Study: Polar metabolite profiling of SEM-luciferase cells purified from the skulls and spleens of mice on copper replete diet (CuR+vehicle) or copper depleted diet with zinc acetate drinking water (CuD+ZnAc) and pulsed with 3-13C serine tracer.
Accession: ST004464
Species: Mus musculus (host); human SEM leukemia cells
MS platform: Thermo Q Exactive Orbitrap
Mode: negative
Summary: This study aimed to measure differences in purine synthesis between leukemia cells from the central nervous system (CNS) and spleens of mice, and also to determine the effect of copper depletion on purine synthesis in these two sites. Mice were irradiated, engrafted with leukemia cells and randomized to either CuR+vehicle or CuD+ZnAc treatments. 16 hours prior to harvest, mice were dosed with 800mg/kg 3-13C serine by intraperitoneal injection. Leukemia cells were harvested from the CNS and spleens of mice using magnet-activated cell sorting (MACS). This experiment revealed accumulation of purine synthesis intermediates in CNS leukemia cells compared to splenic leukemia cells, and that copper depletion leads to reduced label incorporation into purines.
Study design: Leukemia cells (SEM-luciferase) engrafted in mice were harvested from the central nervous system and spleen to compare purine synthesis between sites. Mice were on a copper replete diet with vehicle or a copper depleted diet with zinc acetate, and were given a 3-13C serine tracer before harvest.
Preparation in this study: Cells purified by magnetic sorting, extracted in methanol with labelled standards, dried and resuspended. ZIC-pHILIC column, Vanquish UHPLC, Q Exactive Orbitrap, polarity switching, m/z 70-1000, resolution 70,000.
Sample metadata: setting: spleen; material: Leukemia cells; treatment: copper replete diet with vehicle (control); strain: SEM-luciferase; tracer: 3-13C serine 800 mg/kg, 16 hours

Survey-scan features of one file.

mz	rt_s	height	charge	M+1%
766.546	120	1.8e6	-	-
240.034	120	1.5e6	-	-
132.057	120	1.1e6	-	-
456.976	120	1.0e6	-	-
212.003	120	8.6e5	-	-
172.958	120	7.6e5	-	-
313.166	120	7.2e5	-	-
425.376	120	6.1e5	-	-
629.343	120	5.5e5	-	-
502.168	120	5.0e5	-	-
477.308	120	4.6e5	-	-
464.316	120	4.2e5	-	-
291.161	120	4.1e5	-	-
413.065	120	4.1e5	-	-
295.156	120	3.6e5	-	-
229.959	120	3.6e5	-	-
120.057	120	3.5e5	-	-
338.108	120	3.4e5	-	-
329.234	120	3.4e5	-	-
332.976	120	3.1e5	-	-
256.192	120	2.5e5	-	-
556.328	121	3.6e6	1	28
233.155	121	9.7e5	-	-
582.344	121	8.5e5	-	-
437.269	121	6.1e5	-	-
199.134	121	5.9e5	-	-
223.029	121	5.6e5	-	-
498.291	121	4.6e5	-	-
229.145	121	4.3e5	-	-
478.295	121	4.1e5	-	-
436.285	121	3.4e5	-	-
262.065	121	3.4e5	-	-
448.308	121	3.2e5	-	-
604.328	121	3.1e5	-	-
106.041	123	3.4e6	-	-
457.055	123	2.2e6	1	27
243.034	123	1.1e6	-	-
253.145	123	7.6e5	-	-
409.238	123	7.2e5	-	-
213.150	123	6.7e5	-	-
201.114	123	6.7e5	-	-
121.052	123	6.2e5	-	-
589.347	123	6.2e5	-	-
397.345	123	5.6e5	-	-
91.030	123	5.5e5	-	-
123.015	123	5.2e5	-	-
114.936	123	4.1e5	-	-
201.150	123	3.9e5	-	-
207.140	123	3.7e5	-	-
325.167	123	3.6e5	-	-
293.140	123	3.6e5	-	-
389.129	123	3.4e5	-	-
677.401	123	3.3e5	-	-
255.161	123	3.2e5	-	-
435.253	123	2.9e5	-	-
85.030	123	2.9e5	-	-
183.140	123	2.9e5	-	-
322.074	123	2.9e5	-	-
376.253	123	2.8e5	-	-
452.280	123	2.8e5	-	-
86.025	123	2.7e5	-	-
225.114	123	2.5e5	-	-
584.360	124	3.4e6	1	39
219.176	124	1.2e6	-	-
211.135	124	7.5e5	-	-
545.319	124	7.2e5	-	-
585.315	124	6.4e5	-	-
580.328	124	5.5e5	-	-
225.150	124	4.2e5	-	-
673.370	124	4.2e5	-	-
177.093	124	4.1e5	-	-
366.064	124	3.7e5	-	-
314.952	124	3.6e5	-	-
299.187	124	3.5e5	-	-
181.054	124	3.1e5	-	-
349.204	124	2.9e5	-	-
245.140	124	2.5e5	-	-
221.082	125	1.7e6	-	-
322.619	125	8.1e5	2	36
541.288	125	6.3e5	-	-
315.024	125	6.2e5	-	-
369.313	125	6.1e5	-	-
488.152	125	5.3e5	-	-
201.023	125	4.7e5	-	-
297.172	125	4.6e5	-	-
525.666	125	4.5e5	-	-
460.330	125	4.0e5	-	-
223.171	125	3.0e5	-	-
213.982	125	3.0e5	-	-
717.395	125	2.7e5	-	-
558.334	125	2.4e5	-	-
646.248	126	1.5e6	1	44
501.667	126	1.1e6	-	-
514.674	126	1.0e6	2	45
501.293	126	7.6e5	-	-
235.122	126	4.8e5	-	-
214.010	126	4.5e5	-	-
486.643	126	4.4e5	-	-
354.205	126	4.3e5	-	-
102.056	126	3.0e5	-	-
333.209	126	2.9e5	-	-
167.018	126	2.8e5	-	-
170.119	126	2.7e5	-	-
228.161	127	2.6e6	1	14
212.013	127	1.3e6	-	-
393.982	127	6.7e5	-	-
211.098	127	5.3e5	-	-
213.114	127	4.4e5	-	-
388.189	127	4.1e5	-	-
432.298	127	3.7e5	-	-
227.129	127	3.5e5	-	-
352.550	127	3.2e5	-	-
197.119	127	3.2e5	-	-
155.108	127	3.1e5	-	-
167.108	127	2.5e5	-	-
197.997	128	1.2e6	-	-
185.119	128	8.0e5	-	-
170.986	128	7.4e5	-	-
187.134	128	6.9e5	-	-
167.038	128	6.4e5	-	-
497.262	128	4.7e5	-	-
321.002	128	4.6e5	-	-
184.017	128	4.0e5	-	-
257.177	128	3.6e5	-	-
301.145	128	3.4e5	-	-
243.124	128	3.2e5	-	-
381.125	128	2.8e5	-	-
212.166	128	2.3e5	-	-
165.041	130	4.4e6	-	-
344.036	130	1.6e6	2	32
295.899	130	1.5e6	-	-
487.651	130	1.1e6	-	-
413.241	130	8.1e5	-	-
346.052	130	6.2e5	-	-
241.085	130	5.5e5	-	-
297.896	130	5.2e5	-	-
166.041	130	4.9e5	-	-
341.197	130	4.6e5	-	-
443.039	130	4.5e5	-	-
199.994	130	4.3e5	-	-
213.016	130	4.2e5	-	-
149.010	130	3.7e5	-	-
312.056	130	3.4e5	-	-
215.129	130	3.3e5	-	-
153.093	130	3.1e5	-	-
127.077	130	3.1e5	-	-
171.103	131	2.2e6	-	-
80.965	131	2.1e6	-	-
214.145	131	1.2e6	-	-
163.077	131	1.0e6	-	-
438.993	131	8.7e5	-	-
375.183	131	8.3e5	-	-
457.267	131	7.9e5	-	-
369.214	131	6.8e5	-	-
340.189	131	6.4e5	-	-
438.103	131	5.8e5	-	-
175.098	131	4.4e5	-	-
145.077	131	4.3e5	-	-
453.236	131	4.2e5	-	-
256.156	131	4.0e5	-	-
217.043	131	3.9e5	-	-
258.172	131	3.1e5	-	-
149.097	131	2.9e5	-	-
255.600	131	2.8e5	-	-
348.002	131	2.7e5	-	-
400.122	132	2.4e6	2	41
173.119	132	1.2e6	-	-
662.224	132	9.1e5	-	-
183.103	132	8.7e5	-	-
237.125	132	6.6e5	-	-
241.145	132	6.6e5	-	-
845.245	132	6.4e5	-	-
229.156	132	5.6e5	-	-
169.087	132	5.1e5	-	-
199.098	132	4.7e5	-	-
141.092	132	4.5e5	-	-
257.140	132	3.6e5	-	-
313.175	132	2.8e5	-	-
153.023	133	1.1e6	-	-
157.087	133	9.5e5	-	-
515.983	133	8.3e5	-	-
149.061	133	7.6e5	-	-
382.552	133	6.2e5	-	-
531.087	133	5.9e5	-	-
243.161	133	5.7e5	-	-
187.098	133	5.6e5	-	-
145.087	133	5.4e5	-	-
512.209	133	3.8e5	-	-
664.258	134	9.2e5	-	-
202.109	134	3.8e5	-	-
236.093	134	3.6e5	-	-
206.083	134	3.1e5	-	-
176.036	135	6.6e5	-	-
471.993	135	3.4e5	-	-
127.985	135	2.5e5	-	-
236.003	136	4.2e6	1	11
163.063	136	3.8e6	-	-
132.057	136	3.7e6	-	-
126.996	136	3.5e6	1	8
277.030	136	3.4e6	1	15
